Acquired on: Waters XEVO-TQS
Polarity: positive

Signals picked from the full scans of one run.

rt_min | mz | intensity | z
5.47 | 113.462 | 1.2e7 | -
5.47 | 112.516 | 9.2e6 | -
5.47 | 95.433 | 9.2e6 | -
5.47 | 82.951 | 5.3e6 | -
5.47 | 82.888 | 5.1e6 | -
5.47 | 82.699 | 4.5e6 | -
5.47 | 485.897 | 4.3e6 | -
5.47 | 82.762 | 4.3e6 | -
5.50 | 215.073 | 3.8e7 | 2
5.50 | 215.010 | 3.6e7 | 2
5.50 | 215.136 | 3.5e7 | 2
5.50 | 215.325 | 3.5e7 | -
5.50 | 214.947 | 3.3e7 | -
5.50 | 215.389 | 2.9e7 | -
5.50 | 214.632 | 2.3e7 | -
5.50 | 215.452 | 2.0e7 | -
5.50 | 214.569 | 1.6e7 | -
5.50 | 216.208 | 5.0e6 | -
5.53 | 246.463 | 5.4e6 | -
5.57 | 487.661 | 4.7e6 | -
5.60 | 487.220 | 4.8e6 | -
5.63 | 111.129 | 4.9e6 | -
5.63 | 110.877 | 4.9e6 | -
5.63 | 144.097 | 4.5e6 | -
5.63 | 96.630 | 4.4e6 | -
5.67 | 124.493 | 5.3e7 | -
5.67 | 143.026 | 5.1e7 | -
5.67 | 142.837 | 5.1e7 | -
5.67 | 143.278 | 5.0e7 | -
5.67 | 126.069 | 2.5e7 | -
5.67 | 126.006 | 2.5e7 | -
5.67 | 126.132 | 2.5e7 | -
5.67 | 126.195 | 2.4e7 | -
5.67 | 96.000 | 2.4e7 | -
5.67 | 96.189 | 2.4e7 | -
5.67 | 125.943 | 2.3e7 | -
5.67 | 125.880 | 2.3e7 | -
5.67 | 125.565 | 2.3e7 | -
5.67 | 125.817 | 2.3e7 | -
5.67 | 126.321 | 2.3e7 | -
